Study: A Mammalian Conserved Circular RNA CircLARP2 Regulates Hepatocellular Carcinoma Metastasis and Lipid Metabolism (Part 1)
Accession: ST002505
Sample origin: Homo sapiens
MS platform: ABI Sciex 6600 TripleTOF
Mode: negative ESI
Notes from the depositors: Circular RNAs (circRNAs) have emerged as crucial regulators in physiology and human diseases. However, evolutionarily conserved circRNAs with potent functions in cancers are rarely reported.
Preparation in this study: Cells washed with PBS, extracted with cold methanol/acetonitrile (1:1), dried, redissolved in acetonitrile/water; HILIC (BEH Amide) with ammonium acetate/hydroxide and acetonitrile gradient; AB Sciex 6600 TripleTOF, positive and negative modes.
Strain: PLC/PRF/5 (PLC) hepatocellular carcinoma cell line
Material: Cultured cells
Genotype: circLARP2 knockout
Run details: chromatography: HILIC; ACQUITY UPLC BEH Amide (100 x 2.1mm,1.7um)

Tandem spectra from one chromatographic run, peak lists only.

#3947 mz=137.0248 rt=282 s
93.028[100%]
93.036[100%]

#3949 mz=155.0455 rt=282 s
59.015[100%]
66.031[3%]
76.970[3%]
81.045[3%]
93.043[3%]
111.019[3%]

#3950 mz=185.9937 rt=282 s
59.011[100%]
63.958[100%]
63.966[100%]
114.021[100%]

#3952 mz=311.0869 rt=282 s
48.989[20%]
59.011[20%]
89.024[100%]
90.026[60%]
128.038[60%]

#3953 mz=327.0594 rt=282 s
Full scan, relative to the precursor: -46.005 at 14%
89.025[67%]
128.036[100%]
283.995[67%]

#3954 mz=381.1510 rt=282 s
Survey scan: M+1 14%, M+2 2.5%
59.014[9%]
89.025[4%]
100.038[5%]
119.034[11%]
128.034[100%]
160.061[13%]

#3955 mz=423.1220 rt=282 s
89.022[6%]
101.026[4%]
116.041[4%]
117.033[6%]
119.034[6%]
128.036[100%]
155.082[4%]
160.059[15%]
229.130[9%]
273.114[4%]
273.128[4%]

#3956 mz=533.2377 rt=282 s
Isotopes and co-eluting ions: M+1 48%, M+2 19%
91.055[50%]
128.038[50%]
148.045[100%]
186.085[50%]
229.135[50%]
335.070[50%]

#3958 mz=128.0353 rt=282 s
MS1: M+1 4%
82.029[100%]
128.033[100%]

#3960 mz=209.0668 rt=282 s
59.009[100%]

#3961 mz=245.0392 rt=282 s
45.992[4%]
46.997[8%]
59.015[12%]
61.986[100%]
71.010[4%]
73.028[4%]
89.024[4%]
98.021[4%]
128.039[12%]
129.038[4%]
148.968[4%]
151.016[4%]
173.042[4%]

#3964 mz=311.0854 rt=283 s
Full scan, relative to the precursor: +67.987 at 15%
59.009[25%]
89.021[75%]
90.027[75%]
111.016[100%]
128.034[50%]

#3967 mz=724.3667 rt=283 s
128.036[100%]
160.064[13%]
298.150[7%]
537.278[7%]
664.378[7%]
692.337[13%]
694.342[67%]
694.365[63%]
695.339[13%]
695.361[13%]
706.338[7%]
706.372[7%]
724.370[27%]

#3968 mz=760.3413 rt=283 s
128.039[7%]
599.343[7%]
692.330[15%]
694.346[100%]
706.338[22%]
706.364[7%]
722.083[7%]
724.362[49%]
725.346[7%]
725.368[15%]
760.347[22%]

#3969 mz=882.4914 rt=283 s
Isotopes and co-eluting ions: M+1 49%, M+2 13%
299.063[2%]
694.335[5%]
694.365[5%]
724.362[18%]
760.513[5%]
838.388[2%]
838.469[2%]
880.718[2%]
882.495[100%]

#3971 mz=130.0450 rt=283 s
42.001[100%]
42.006[50%]
58.032[50%]

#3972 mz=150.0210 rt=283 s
46.996[8%]
48.992[100%]

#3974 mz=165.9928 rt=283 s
65.001[100%]
92.021[100%]
93.045[100%]
108.020[100%]
136.052[100%]

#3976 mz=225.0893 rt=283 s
59.016[100%]
86.025[100%]
128.034[67%]
138.060[33%]
182.081[33%]

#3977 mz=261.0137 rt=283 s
61.990[100%]
74.027[11%]
128.033[11%]

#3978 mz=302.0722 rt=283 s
61.991[75%]
80.919[75%]
116.033[25%]
128.034[100%]
130.087[50%]
166.039[25%]
210.017[25%]
210.029[50%]

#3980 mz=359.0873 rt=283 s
111.018[4%]
128.034[100%]

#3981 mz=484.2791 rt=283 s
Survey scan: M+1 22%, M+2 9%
128.037[100%]
170.090[8%]
200.098[4%]
210.023[4%]
242.083[4%]
403.117[4%]
454.269[29%]
466.255[4%]

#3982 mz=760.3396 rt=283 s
379.217[20%]
454.260[60%]
454.287[40%]
484.281[20%]
694.331[40%]
694.360[80%]
694.375[20%]
724.361[100%]
724.395[20%]
725.387[20%]
760.335[60%]

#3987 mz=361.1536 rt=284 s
59.015[9%]
73.040[5%]
113.069[5%]
116.062[9%]
116.077[9%]
128.034[100%]
129.028[5%]
129.107[9%]
130.044[9%]
155.074[5%]
160.059[5%]
165.993[9%]
170.029[5%]
173.088[9%]
205.057[5%]
212.138[5%]
226.021[5%]
244.072[5%]
269.158[5%]
299.060[5%]

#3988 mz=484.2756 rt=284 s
88.035[12%]
128.036[35%]
130.045[12%]
148.040[12%]
160.061[12%]
170.088[23%]
226.158[12%]
454.269[100%]
455.276[23%]
466.273[23%]

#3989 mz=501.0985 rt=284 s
89.021[50%]
128.034[50%]
327.065[50%]
331.093[50%]
342.976[50%]
419.079[50%]
454.251[100%]
454.272[100%]
466.276[50%]
471.259[100%]

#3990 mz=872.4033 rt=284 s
148.040[5%]
724.350[5%]
869.647[5%]
872.397[100%]

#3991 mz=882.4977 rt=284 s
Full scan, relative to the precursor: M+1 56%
148.047[1%]
319.079[1%]
586.154[1%]
686.790[1%]
794.421[1%]
822.398[1%]
834.401[1%]
838.465[3%]
852.409[3%]
852.454[1%]
852.483[1%]
853.394[1%]
853.435[1%]
864.393[1%]
864.422[2%]
872.388[4%]
872.413[2%]
879.691[1%]
882.507[100%]

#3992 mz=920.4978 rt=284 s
359.074[11%]
661.899[11%]
725.054[11%]
832.377[11%]
838.469[11%]
876.406[22%]
876.440[22%]
882.432[44%]
882.469[100%]
883.467[11%]
883.505[44%]
884.449[11%]
890.464[22%]
890.489[22%]
917.612[11%]
